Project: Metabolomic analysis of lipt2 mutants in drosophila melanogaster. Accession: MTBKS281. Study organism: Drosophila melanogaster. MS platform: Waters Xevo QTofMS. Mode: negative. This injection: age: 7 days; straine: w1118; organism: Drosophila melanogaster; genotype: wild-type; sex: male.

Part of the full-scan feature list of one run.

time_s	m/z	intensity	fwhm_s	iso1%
934	922.678	1.8e1	10	-
934	215.029	1.6e1	13	-
934	155.868	4.0e1	24	-
934	929.798	2.7e1	5	-
934	825.422	2.0e1	6	-
934	323.223	1.5e1	3	-
934	824.400	1.5e1	6	-
935	891.568	2.8e1	10	-
935	201.858	2.6e1	8	-
935	892.558	2.0e1	7	-
935	116.928	1.3e1	10	-
935	592.274	9.4e0	10	-
936	984.749	3.7e1	4	-
936	181.071	2.6e1	9	-
936	753.367	2.0e1	5	66
936	179.057	8.1e0	4	-
936	891.584	2.8e1	8	-
936	593.543	2.7e1	4	-
936	351.245	2.5e1	6	-
936	119.033	2.1e1	11	-
936	331.272	2.1e1	4	-
936	148.026	1.9e1	16	-
936	231.874	1.7e1	11	-
936	865.472	1.7e1	5	-
936	903.594	1.4e1	8	-
936	641.574	1.2e1	6	-
936	162.916	1.1e1	6	-
937	87.008	1.1e1	14	-
938	303.238	1.4e1	5	-
938	382.256	1.1e1	7	-
938	198.861	1.1e1	6	-
938	115.006	1.1e1	8	-
939	595.436	3.3e1	6	-
939	727.324	3.1e1	4	-
940	395.386	2.7e1	5	-
940	219.043	1.6e1	5	-
940	620.480	1.3e1	5	-
940	565.376	1.2e1	6	-
940	293.177	1.2e1	3	-
940	401.949	7.9e0	10	-
941	771.373	2.6e1	9	-
941	605.453	2.5e1	4	-
941	782.483	2.3e1	3	-
941	110.974	1.6e1	6	-
941	180.027	1.5e1	7	-
941	162.978	1.5e1	11	-
941	754.546	1.4e1	6	-
941	419.327	1.3e1	7	-
941	200.178	9.3e0	7	-
941	105.016	6.1e0	6	-
941	377.081	9.1e0	7	-
941	561.304	8.4e0	6	-
942	507.372	1.8e1	5	-
943	684.442	3.0e1	4	-
943	537.364	1.7e1	9	-
943	362.280	1.4e1	4	-
943	389.294	7.7e0	5	-
943	135.899	3.5e1	6	-
943	99.963	8.1e0	7	-
944	168.988	3.6e1	16	-
944	171.948	1.2e1	7	-
945	605.440	3.0e1	9	-
945	511.299	2.8e1	6	-
945	197.003	1.2e1	10	-
945	119.949	1.2e1	10	-
945	228.874	9.1e0	6	-
945	441.243	3.6e1	8	-
945	463.301	3.4e1	11	-
945	620.464	2.6e1	8	-
945	241.213	2.3e1	9	-
945	285.269	2.2e1	9	-
945	133.016	1.9e1	5	-
945	653.500	1.9e1	6	-
945	215.032	9.1e0	4	-
945	257.244	8.1e0	4	-
946	277.218	3.3e1	17	-
946	706.559	2.5e1	4	-
946	922.677	1.9e1	3	-
946	227.114	1.6e1	6	-
946	200.172	1.3e1	9	-
946	146.972	8.1e0	6	-
947	633.340	3.6e1	14	60
947	112.983	3.4e1	6	-
947	637.419	3.2e1	5	-
947	777.577	2.5e1	6	-
947	482.330	2.1e1	6	-
947	621.461	1.9e1	4	-
947	578.400	1.9e1	6	-
947	821.627	1.8e1	3	-
947	592.272	1.8e1	7	-
947	309.275	1.1e1	3	-
947	74.940	1.0e1	8	-
947	552.354	9.5e0	6	-
948	662.438	2.8e1	7	-
948	661.437	2.3e1	6	-
948	492.355	1.8e1	10	-
948	156.998	1.6e1	6	-
948	641.378	1.6e1	5	-
948	933.717	1.2e1	8	-
948	84.010	8.1e0	4	-
948	823.418	2.4e1	8	-
948	133.007	1.7e1	6	-
948	609.449	1.7e1	7	-
948	728.302	1.6e1	8	-
948	155.866	1.6e1	6	-
948	91.000	1.4e1	3	-
948	559.310	1.2e1	9	-
948	909.681	9.6e0	4	-
948	87.009	9.2e0	4	-
949	727.327	2.8e1	7	-
949	110.973	2.0e1	5	-
949	754.543	1.5e1	10	-
949	92.930	1.4e1	15	-
949	447.333	1.2e1	5	-
949	866.464	1.2e1	12	-
949	731.465	1.0e1	7	-
950	632.350	3.8e1	12	-
950	634.351	1.7e1	9	-
950	866.444	1.3e1	9	-
950	900.582	1.2e1	13	-
951	269.248	2.1e1	6	-
951	296.074	1.9e1	8	-
951	162.983	1.7e1	13	-
951	902.600	1.3e1	3	-
951	118.993	1.0e1	8	-
952	619.459	3.2e1	6	-
952	822.623	2.4e1	5	-
952	396.407	1.3e1	6	-
952	87.011	1.2e1	5	-
952	121.032	6.1e0	6	-
952	254.221	1.8e1	6	-
952	357.297	1.2e1	6	-
953	499.301	3.1e1	6	-
953	421.221	2.9e1	20	-
953	483.316	2.1e1	10	-
953	353.211	1.9e1	5	-
953	798.592	1.9e1	11	-
954	892.540	3.1e1	6	-
954	637.426	3.0e1	6	-
954	677.389	2.3e1	12	-
954	733.366	1.6e1	15	-
955	491.366	3.9e1	10	46
955	339.227	3.4e1	6	-
955	265.147	3.1e1	8	-
955	703.393	2.6e1	14	-
955	742.590	2.0e1	6	-
955	74.941	1.6e1	4	-
955	110.977	1.6e1	5	-
955	564.398	1.4e1	13	-
955	204.093	3.8e1	8	-
955	867.647	1.3e1	9	-
955	234.007	1.0e1	6	-
957	535.385	3.9e1	9	-
957	653.492	1.5e1	4	-
957	440.249	1.5e1	5	-
957	200.175	1.4e1	7	-
957	115.001	1.4e1	11	-
957	606.459	1.3e1	7	-
957	533.392	1.0e1	7	-
957	146.983	7.2e0	6	-
957	212.980	3.9e1	27	-
957	563.401	2.8e1	9	-
957	551.373	2.7e1	9	44
957	299.241	1.7e1	7	-
957	933.698	1.3e1	5	-
957	228.205	1.3e1	13	-
958	132.944	3.6e1	19	-
958	481.334	2.6e1	12	-
958	337.316	1.2e1	5	-
959	771.365	3.3e1	15	-
959	127.001	3.0e1	43	-
959	823.402	2.4e1	8	-
959	269.249	2.2e1	3	-
959	780.557	1.3e1	6	-
959	132.900	2.0e1	10	-
959	116.925	1.3e1	6	-
959	300.020	9.5e0	7	-
960	154.872	1.0e1	6	-
960	682.496	9.7e0	8	-
961	677.398	2.4e1	5	-
961	902.583	1.1e1	5	-
961	92.931	1.1e1	9	-
961	847.531	2.6e1	4	-
961	181.069	2.3e1	15	-
961	201.858	2.1e1	8	-
961	329.274	1.3e1	9	-
961	228.879	8.1e0	12	-
961	730.398	7.9e0	11	-
961	927.425	7.6e0	6	-
961	166.928	5.1e0	5	-
962	282.249	2.1e1	6	-
962	132.871	1.8e1	8	-
962	278.219	7.8e0	6	-
963	282.256	2.5e1	16	-
963	296.070	2.3e1	6	-
963	900.589	2.1e1	8	-
963	523.329	2.0e1	6	-
963	395.390	1.7e1	3	-
963	754.558	1.4e1	8	-
963	157.116	8.9e0	5	-
